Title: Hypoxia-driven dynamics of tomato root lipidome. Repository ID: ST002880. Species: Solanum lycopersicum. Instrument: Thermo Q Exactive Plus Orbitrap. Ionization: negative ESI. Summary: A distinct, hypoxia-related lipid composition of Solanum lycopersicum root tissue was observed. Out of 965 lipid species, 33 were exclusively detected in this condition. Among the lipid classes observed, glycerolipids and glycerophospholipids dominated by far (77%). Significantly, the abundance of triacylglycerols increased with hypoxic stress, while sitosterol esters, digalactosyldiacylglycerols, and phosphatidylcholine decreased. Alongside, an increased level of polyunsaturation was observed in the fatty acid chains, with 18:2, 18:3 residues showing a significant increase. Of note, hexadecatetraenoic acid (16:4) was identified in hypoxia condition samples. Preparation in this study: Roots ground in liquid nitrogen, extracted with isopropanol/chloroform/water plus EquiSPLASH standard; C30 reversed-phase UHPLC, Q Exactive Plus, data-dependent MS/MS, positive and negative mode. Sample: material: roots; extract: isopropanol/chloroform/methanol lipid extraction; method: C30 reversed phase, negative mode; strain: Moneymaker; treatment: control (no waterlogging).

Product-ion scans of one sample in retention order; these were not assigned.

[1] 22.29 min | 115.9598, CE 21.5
```text
Mz 69.4504 Int 17.10
Mz 99.9244 Int 100.00
Mz 115.9601 Int 5.04
```

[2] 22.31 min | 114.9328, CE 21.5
```text
Mz 68.9942 Int 15.82
Mz 71.0484 Int 1.46
Mz 97.9300 Int 13.12
Mz 99.9244 Int 71.04
Mz 114.9328 Int 100.00
```

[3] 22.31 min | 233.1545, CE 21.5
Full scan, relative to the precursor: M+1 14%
```text
Mz 50.9620 Int 0.74
Mz 108.0345 Int 0.84
Mz 112.9636 Int 0.92
Mz 116.9198 Int 1.05
Mz 139.9838 Int 0.94
Mz 153.9162 Int 0.93
Mz 162.1765 Int 0.84
Mz 188.9411 Int 1.83
Mz 200.9397 Int 1.51
Mz 201.9400 Int 1.37
Mz 203.2463 Int 0.77
Mz 233.1539 Int 100.00
```

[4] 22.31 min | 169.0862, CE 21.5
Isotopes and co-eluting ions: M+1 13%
```text
Mz 59.0362 Int 3.06
Mz 71.0487 Int 7.38
Mz 83.0488 Int 4.62
Mz 97.0646 Int 8.25
Mz 104.9741 Int 3.10
Mz 125.0594 Int 6.15
Mz 125.0960 Int 100.00
Mz 169.0860 Int 41.33
```

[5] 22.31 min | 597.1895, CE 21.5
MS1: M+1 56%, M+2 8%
```text
Mz 100.9322 Int 21.18
Mz 112.9846 Int 11.95
Mz 115.9194 Int 38.01
Mz 158.9745 Int 100.00
Mz 170.0309 Int 2.30
Mz 241.9538 Int 2.15
Mz 251.9086 Int 2.01
Mz 306.9064 Int 2.13
```

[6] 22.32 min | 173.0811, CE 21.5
```text
Mz 59.0124 Int 11.46
Mz 64.0933 Int 3.27
Mz 99.9244 Int 14.55
Mz 100.9321 Int 6.72
Mz 111.0802 Int 57.81
Mz 115.9193 Int 5.97
Mz 116.9272 Int 12.10
Mz 129.0909 Int 5.97
Mz 129.8778 Int 11.07
Mz 173.0810 Int 100.00
```

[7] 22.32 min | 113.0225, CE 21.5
```text
Mz 68.9942 Int 100.00
```

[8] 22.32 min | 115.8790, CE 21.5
```text
Mz 68.8956 Int 30.72
Mz 68.8998 Int 14.21
Mz 99.9244 Int 100.00
Mz 115.8817 Int 5.76
```

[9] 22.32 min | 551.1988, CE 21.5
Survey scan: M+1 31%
```text
Mz 68.9942 Int 9.31
Mz 112.9843 Int 100.00
Mz 178.1802 Int 2.13
Mz 317.9382 Int 2.13
Mz 530.9482 Int 2.11
```

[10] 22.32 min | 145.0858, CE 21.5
```text
Mz 71.0392 Int 2.79
Mz 83.0487 Int 3.15
Mz 99.9243 Int 3.83
Mz 100.9322 Int 74.51
Mz 101.0593 Int 2.24
Mz 101.9324 Int 7.14
Mz 115.9194 Int 100.00
Mz 116.9194 Int 12.39
Mz 116.9272 Int 3.82
Mz 145.0861 Int 2.12
```

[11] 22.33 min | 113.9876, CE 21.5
```text
Mz 59.0488 Int 3.52
Mz 68.9943 Int 100.00
Mz 69.9976 Int 80.01
Mz 97.9299 Int 22.69
Mz 113.9877 Int 19.15
```

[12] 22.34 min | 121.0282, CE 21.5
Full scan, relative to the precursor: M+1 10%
```text
Mz 60.0594 Int 2.17
Mz 70.0183 Int 21.50
Mz 80.9649 Int 2.32
Mz 94.0283 Int 4.57
Mz 106.0100 Int 2.11
Mz 115.0052 Int 2.02
Mz 121.0282 Int 100.00
```
